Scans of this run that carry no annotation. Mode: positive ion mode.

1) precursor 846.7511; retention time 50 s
45.0337 = 0.03; 81.0621 = 0.03; 95.0797 = 0.03; 97.0971 = 0.04; 263.2703 = 0.06; 285.2811 = 0.03; 313.3187 = 0.03; 547.5905 = 0.53; 548.5948 = 0.13; 549.6057 = 1.00; 550.6107 = 0.15; 551.6228 = 0.09; 573.6141 = 0.65; 574.6176 = 0.11; 575.6283 = 0.54; 576.6359 = 0.13; 577.6440 = 0.05; 600.6388 = 0.03; 601.6536 = 0.44; 602.6569 = 0.06; 603.6644 = 0.03; 829.9343 = 0.14

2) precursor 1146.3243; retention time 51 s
73.0384 = 0.03; 221.1066 = 0.07; 223.0873 = 0.07; 281.0904 = 0.27; 295.1463 = 0.05; 297.1257 = 0.08; 341.0743 = 0.07; 355.1296 = 0.63; 356.1292 = 0.04; 369.1842 = 0.04; 371.1653 = 1.00; 372.1669 = 0.10; 429.1697 = 0.64; 430.1715 = 0.12; 445.2067 = 0.58; 446.2082 = 0.10; 503.2126 = 0.26; 519.2487 = 0.10; 577.2523 = 0.06; 651.2932 = 0.04; 1111.5929 = 0.14; 1112.5911 = 0.05

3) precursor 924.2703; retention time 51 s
73.0385 = 0.03; 221.1077 = 0.05; 223.0870 = 0.10; 281.0905 = 0.14; 295.1467 = 0.02; 297.1259 = 0.10; 341.0741 = 0.07; 355.1306 = 0.51; 356.1314 = 0.06; 371.1666 = 1.00; 372.1671 = 0.14; 429.1709 = 0.56; 430.1713 = 0.09; 445.2069 = 0.55; 446.2079 = 0.08; 503.2116 = 0.08; 519.2478 = 0.09; 577.2531 = 0.02; 651.2941 = 0.02; 889.4607 = 0.04; 890.4603 = 0.02

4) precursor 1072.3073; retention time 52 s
147.0660 = 0.05; 221.0831 = 0.11; 223.0635 = 0.08; 267.0001 = 0.04; 281.0500 = 0.20; 295.1022 = 0.04; 297.0833 = 0.07; 341.0211 = 0.06; 355.0698 = 0.76; 356.0685 = 0.08; 371.1010 = 1.00; 372.1032 = 0.10; 429.0882 = 0.40; 430.0930 = 0.07; 445.1192 = 0.65; 446.1219 = 0.08; 503.1043 = 0.30; 504.1033 = 0.05; 519.1389 = 0.10; 577.1230 = 0.08; 1037.2708 = 0.10; 1072.3069 = 0.29

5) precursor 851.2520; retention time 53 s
73.0470 = 0.06; 221.0838 = 0.07; 223.0635 = 0.19; 224.0642 = 0.06; 281.0510 = 0.24; 282.0523 = 0.10; 297.0825 = 0.18; 298.0821 = 0.10; 341.0182 = 0.09; 355.0695 = 0.77; 356.0708 = 0.48; 357.0680 = 0.11; 371.1012 = 1.00; 372.1019 = 0.74; 373.0992 = 0.17; 429.0878 = 0.23; 430.0896 = 0.24; 445.1198 = 0.45; 446.1207 = 0.44; 447.1186 = 0.10; 503.1081 = 0.09; 504.1077 = 0.14

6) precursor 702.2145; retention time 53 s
73.0468 = 0.06; 149.0446 = 0.05; 207.0320 = 0.02; 221.0843 = 0.02; 223.0636 = 0.34; 224.0644 = 0.04; 266.9991 = 0.05; 281.0510 = 0.19; 282.0523 = 0.03; 297.0821 = 0.23; 298.0824 = 0.04; 341.0178 = 0.17; 342.0186 = 0.03; 355.0703 = 0.68; 356.0703 = 0.13; 371.1019 = 1.00; 372.1022 = 0.23; 429.0891 = 0.60; 430.0893 = 0.16; 445.1201 = 0.40; 446.1207 = 0.13; 503.1077 = 0.03

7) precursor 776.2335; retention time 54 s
73.0466 = 0.05; 147.0658 = 0.04; 149.0445 = 0.03; 167.0540 = 0.02; 221.0837 = 0.06; 223.0632 = 0.20; 281.0504 = 0.32; 282.0515 = 0.06; 297.0811 = 0.23; 298.0823 = 0.04; 341.0177 = 0.13; 355.0699 = 0.55; 356.0714 = 0.08; 371.1011 = 1.00; 372.1027 = 0.22; 415.0408 = 0.03; 429.0891 = 0.35; 430.0895 = 0.09; 445.1194 = 0.38; 446.1212 = 0.09; 503.1089 = 0.15; 504.1071 = 0.07

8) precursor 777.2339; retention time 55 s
221.0842 = 0.08; 223.0617 = 0.17; 224.0656 = 0.08; 281.0513 = 0.25; 282.0527 = 0.16; 297.0835 = 0.30; 298.0818 = 0.09; 355.0697 = 0.36; 356.0690 = 0.32; 357.0714 = 0.16; 371.1011 = 1.00; 372.1033 = 0.78; 373.0967 = 0.23; 429.0876 = 0.15; 430.0905 = 0.25; 431.0850 = 0.22; 445.1194 = 0.27; 446.1198 = 0.33; 447.1176 = 0.17; 503.1081 = 0.13; 504.1068 = 0.23; 521.1427 = 0.10

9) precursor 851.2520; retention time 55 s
167.0525 = 0.07; 223.0647 = 0.09; 281.0518 = 0.13; 282.0507 = 0.09; 297.0821 = 0.17; 355.0695 = 0.48; 356.0714 = 0.33; 357.0688 = 0.09; 371.0996 = 0.48; 372.1038 = 0.46; 373.0981 = 0.16; 429.0866 = 0.11; 430.0905 = 0.17; 445.1210 = 0.28; 446.1195 = 0.19; 447.1163 = 0.10; 504.1073 = 0.09; 551.5016 = 0.58; 552.5065 = 0.21; 576.5050 = 0.11; 577.5174 = 1.00; 578.5210 = 0.36

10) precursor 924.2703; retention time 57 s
143.0489 = 0.04; 167.0561 = 0.04; 221.0866 = 0.09; 223.0634 = 0.08; 266.9971 = 0.09; 281.0493 = 0.11; 297.0797 = 0.13; 341.0205 = 0.08; 355.0694 = 0.66; 356.0706 = 0.10; 371.0999 = 1.00; 372.0999 = 0.18; 429.0872 = 0.60; 430.0914 = 0.12; 445.1196 = 0.70; 446.1180 = 0.10; 503.1024 = 0.08; 519.1365 = 0.17; 520.1420 = 0.04; 577.1330 = 0.06; 889.2227 = 0.05; 924.2675 = 0.11

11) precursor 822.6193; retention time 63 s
184.0733 = 1.00; 804.5534 = 0.27; 805.5535 = 0.09

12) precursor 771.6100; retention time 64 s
184.0733 = 1.00; 185.0738 = 0.05; 771.6109 = 0.26

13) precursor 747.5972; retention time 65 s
87.0988 = 0.06; 184.0739 = 1.00; 185.0791 = 0.11; 186.0815 = 0.08; 234.1765 = 0.03; 364.2551 = 0.08; 385.2637 = 0.02; 461.2327 = 0.04; 478.3337 = 0.03; 483.2437 = 0.05; 606.5485 = 0.15; 607.1996 = 0.05; 607.5088 = 0.06; 607.5419 = 0.09; 689.5474 = 0.02; 702.7288 = 0.05; 747.5914 = 0.52

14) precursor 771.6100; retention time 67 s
139.0766 = 0.06; 184.0730 = 1.00; 185.0760 = 0.05; 186.0761 = 0.03; 754.5349 = 0.02; 771.6216 = 0.17

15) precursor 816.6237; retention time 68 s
45.0450 = 0.06; 104.1024 = 0.05; 184.0330 = 0.08; 184.0739 = 1.00; 185.0781 = 0.10; 187.0775 = 0.02; 450.5059 = 0.04; 519.4517 = 0.02; 758.5713 = 0.33; 759.5673 = 0.17; 798.4186 = 0.02

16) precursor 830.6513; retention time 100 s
42.0309 = 0.04; 151.1130 = 0.24; 151.1401 = 0.04; 163.1448 = 0.09; 184.0695 = 0.66; 197.1130 = 0.05; 199.0902 = 0.03; 265.1895 = 0.09; 328.1885 = 0.18; 389.2462 = 0.31; 587.5907 = 0.14; 603.7918 = 0.04; 604.6031 = 0.21; 605.6151 = 0.13; 606.6064 = 0.04; 633.5178 = 0.21; 650.6625 = 0.25; 768.6661 = 0.10; 770.0225 = 0.09; 773.6370 = 0.14; 802.3348 = 0.08; 830.6425 = 1.00

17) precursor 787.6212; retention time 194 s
86.0954 = 0.05; 167.1033 = 0.03; 184.0728 = 1.00; 185.0768 = 0.12; 769.6530 = 0.03

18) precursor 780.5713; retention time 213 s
86.0962 = 0.03; 125.0026 = 0.02; 184.0732 = 1.00; 185.0752 = 0.04; 780.5600 = 0.62

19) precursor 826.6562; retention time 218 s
184.0721 = 0.80; 185.0766 = 0.06; 186.0755 = 0.13; 228.0804 = 0.05; 544.7260 = 0.02; 768.5835 = 0.19; 769.5908 = 0.07; 786.6154 = 0.03; 826.6557 = 1.00

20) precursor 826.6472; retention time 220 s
40.9606 = 0.04; 60.0545 = 0.03; 184.0726 = 1.00; 228.0780 = 0.03; 768.5890 = 0.23; 769.4976 = 0.04; 769.5945 = 0.04; 782.5557 = 0.03; 808.5885 = 0.03; 826.6499 = 0.49

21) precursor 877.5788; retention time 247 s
184.0717 = 0.09; 460.2844 = 0.15; 578.5148 = 0.07; 623.4474 = 0.11; 623.5054 = 1.00; 624.0683 = 0.09; 624.5009 = 0.18; 624.5878 = 0.04; 760.5776 = 0.05; 764.4488 = 0.06; 764.5185 = 0.77; 764.6034 = 0.22; 765.5233 = 0.05; 766.3990 = 0.05; 819.4869 = 0.06

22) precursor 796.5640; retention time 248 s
60.0819 = 0.08; 95.0855 = 0.03; 114.0658 = 0.06; 177.0543 = 0.08; 184.0733 = 1.00; 185.0731 = 0.03; 530.3063 = 0.02; 653.5359 = 0.02; 654.5764 = 0.02; 655.5587 = 0.35; 656.5723 = 0.07; 661.4034 = 0.03; 737.4035 = 0.02; 737.4550 = 0.14; 738.4621 = 0.02; 778.5335 = 0.36; 779.5480 = 0.07; 780.7008 = 0.02

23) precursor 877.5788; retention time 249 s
114.0682 = 0.46; 184.0609 = 0.06; 184.2119 = 0.02; 185.0725 = 0.23; 186.0766 = 0.05; 189.1108 = 0.14; 623.5056 = 0.80; 624.4930 = 0.15; 626.0823 = 0.02; 760.5860 = 0.14; 764.5168 = 1.00; 764.6227 = 0.11; 765.5213 = 0.46; 765.5999 = 0.10; 765.8424 = 0.03; 766.4377 = 0.02; 819.5667 = 0.06; 859.6017 = 0.14; 877.5732 = 0.11

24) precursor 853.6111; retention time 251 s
45.0455 = 0.06; 86.0942 = 0.05; 97.0994 = 0.03; 184.0736 = 0.54; 185.0732 = 0.28; 227.0811 = 0.02; 577.5104 = 0.03; 599.5006 = 0.14; 740.5256 = 0.07; 741.5206 = 0.03; 833.5891 = 0.06; 835.6033 = 1.00; 835.7837 = 0.02; 836.3892 = 0.07; 836.6096 = 0.08; 853.6055 = 0.33

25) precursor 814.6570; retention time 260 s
59.0597 = 0.03; 86.0951 = 0.02; 98.9665 = 0.03; 184.0727 = 1.00; 186.0766 = 0.03; 241.2087 = 0.02; 725.5263 = 0.02; 756.5456 = 0.03; 796.5430 = 0.08; 796.5906 = 0.03

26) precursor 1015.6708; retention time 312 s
69.0662 = 0.04; 86.0944 = 0.02; 104.1057 = 0.03; 215.1299 = 0.04; 345.1582 = 0.06; 449.2067 = 0.02; 496.3385 = 0.15; 520.3409 = 0.32; 562.3314 = 0.03; 563.3154 = 0.01; 582.4291 = 0.06; 599.4174 = 0.08; 857.6406 = 0.01; 868.3487 = 0.01; 957.4107 = 0.03; 1015.6712 = 1.00

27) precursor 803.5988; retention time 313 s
86.0965 = 0.07; 175.1277 = 0.03; 184.0730 = 1.00; 185.0753 = 0.18; 186.0813 = 0.11; 803.6003 = 0.08

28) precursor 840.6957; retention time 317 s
71.0740 = 0.03; 121.0983 = 0.03; 184.0730 = 1.00; 185.0739 = 0.17; 516.3339 = 0.04; 525.8333 = 0.04; 599.4741 = 0.10; 763.7687 = 0.03; 782.5656 = 0.11; 783.5739 = 0.03; 783.6340 = 0.04; 816.8600 = 0.02; 822.6769 = 0.32; 823.6873 = 0.06; 823.7445 = 0.04; 840.6941 = 0.57

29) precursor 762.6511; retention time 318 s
60.0834 = 0.03; 167.0650 = 0.05; 184.0726 = 1.00; 184.1971 = 0.02; 185.0766 = 0.23; 186.0777 = 0.16; 187.0818 = 0.06; 311.3242 = 0.03; 575.4984 = 0.05; 685.5497 = 0.02; 704.5654 = 0.04; 705.5859 = 0.16; 762.6530 = 0.43

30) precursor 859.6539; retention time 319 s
166.0899 = 0.04; 179.1079 = 0.02; 184.0722 = 1.00; 186.0728 = 0.07; 478.3171 = 0.03; 631.4727 = 0.02; 659.5150 = 0.06; 702.5071 = 0.04; 784.5793 = 0.05; 785.6560 = 0.31; 787.6069 = 0.03; 801.6800 = 0.58; 802.6823 = 0.19; 803.2023 = 0.02; 804.3170 = 0.02; 841.5855 = 0.06; 841.6196 = 0.05; 842.5829 = 0.04; 859.6470 = 0.17

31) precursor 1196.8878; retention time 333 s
184.0675 = 0.04; 185.0701 = 0.11; 496.3334 = 0.02; 675.5573 = 0.05; 682.4384 = 0.04; 701.5486 = 0.08; 702.5616 = 0.03; 804.6509 = 0.08; 1178.8746 = 0.01; 1196.8806 = 1.00

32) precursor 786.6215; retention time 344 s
86.0951 = 0.02; 104.1065 = 0.02; 184.0732 = 1.00; 185.0765 = 0.05

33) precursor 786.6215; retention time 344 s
45.0458 = 0.03; 184.0730 = 1.00; 185.0743 = 0.05; 520.3393 = 0.03; 769.6691 = 0.02

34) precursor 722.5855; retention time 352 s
124.9991 = 0.04; 184.0731 = 1.00; 184.1236 = 0.02; 185.0784 = 0.21; 186.0817 = 0.07; 309.2801 = 0.03; 322.0050 = 0.03; 467.2986 = 0.02; 468.3606 = 0.03; 496.3333 = 0.04; 524.3735 = 0.03; 722.5800 = 0.26

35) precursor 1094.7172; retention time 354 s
524.3636 = 0.11; 547.4983 = 0.01; 548.3467 = 0.04; 549.3238 = 0.04; 550.3667 = 0.02; 562.3187 = 0.12; 562.3914 = 0.01; 570.3602 = 0.15; 570.4429 = 0.01; 571.3672 = 0.04; 989.6395 = 0.06; 1063.6779 = 0.02; 1065.6799 = 0.03; 1068.7307 = 0.03; 1069.7053 = 0.07; 1074.2483 = 0.02; 1094.7137 = 1.00

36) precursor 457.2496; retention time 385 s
59.0610 = 1.00; 165.0514 = 0.12; 171.0594 = 0.10; 193.1442 = 0.08; 195.0056 = 0.08; 196.1715 = 0.04; 219.1671 = 0.02; 227.2073 = 0.08; 228.2310 = 0.10; 241.1721 = 0.16; 335.1776 = 0.11; 337.2653 = 0.23

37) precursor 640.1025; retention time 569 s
97.0639 = 0.13; 132.9873 = 0.12; 160.0328 = 0.40; 184.0900 = 0.08; 285.0443 = 0.10; 297.0102 = 0.10; 365.0677 = 0.20; 367.0813 = 0.33; 368.0878 = 0.29; 369.0971 = 0.33; 434.1291 = 0.16; 435.1263 = 0.12; 436.1400 = 1.00; 437.1403 = 0.36; 450.1488 = 0.08; 455.0751 = 0.21; 501.1439 = 0.30; 504.1214 = 0.07; 504.2239 = 0.10; 554.2255 = 0.13; 572.1817 = 0.11; 594.1325 = 0.10

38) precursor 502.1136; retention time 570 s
60.0629 = 0.52; 60.0889 = 0.04; 73.0685 = 0.11; 100.1109 = 0.50; 100.1316 = 0.04; 162.0476 = 0.66; 162.0977 = 0.03; 169.9816 = 0.27; 184.0930 = 1.00; 197.1923 = 0.33; 228.0928 = 0.47; 235.1217 = 0.27; 267.1588 = 0.37; 298.0163 = 0.94; 374.0423 = 0.15; 374.9374 = 0.09; 430.3330 = 0.09; 484.1837 = 0.17; 484.2290 = 0.02

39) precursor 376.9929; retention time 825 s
95.0849 = 0.04; 114.0534 = 0.05; 124.0749 = 0.05; 135.0890 = 0.10; 217.1308 = 0.02; 275.0015 = 0.03; 286.1271 = 0.16; 286.1636 = 0.02; 286.9983 = 1.00; 287.1386 = 0.03; 287.2097 = 0.02; 287.6931 = 0.03; 316.9702 = 0.25; 330.9908 = 0.48; 332.3281 = 0.05; 359.3340 = 0.10; 376.9937 = 0.06

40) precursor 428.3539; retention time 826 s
45.0438 = 1.00; 101.0587 = 0.10; 123.1154 = 0.04; 151.1281 = 0.04; 179.0475 = 0.06; 185.0755 = 0.34; 191.1386 = 0.04; 227.9618 = 0.40; 269.1019 = 0.19; 382.2749 = 0.05; 382.9699 = 0.06; 428.3574 = 0.12

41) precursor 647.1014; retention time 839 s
107.0464 = 0.09; 141.1051 = 0.23; 160.0577 = 0.19; 204.9974 = 0.08; 293.0967 = 1.00; 293.1443 = 0.03; 293.1756 = 0.03; 294.1033 = 0.26; 354.0258 = 0.06; 355.0113 = 0.83; 356.0101 = 0.27; 357.1022 = 0.03; 594.2854 = 0.04

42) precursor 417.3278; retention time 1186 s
45.0454 = 1.00; 59.0592 = 0.50; 59.0877 = 0.03; 70.0632 = 0.47; 70.0891 = 0.03; 100.1139 = 0.13; 109.0998 = 0.14; 109.1148 = 0.03; 111.0801 = 0.44; 113.0630 = 0.21; 120.0877 = 0.50; 135.0826 = 0.92; 135.1533 = 0.02; 173.1060 = 0.15; 255.1210 = 0.16; 258.1403 = 0.22; 285.1632 = 0.15; 311.1590 = 0.54; 318.1853 = 0.15; 342.1097 = 0.57; 384.8914 = 0.04

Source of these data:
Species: Homo sapiens
Instrument: 6545 Q-TOF LC/MS
Sample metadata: dose: 2 uL injection
Study: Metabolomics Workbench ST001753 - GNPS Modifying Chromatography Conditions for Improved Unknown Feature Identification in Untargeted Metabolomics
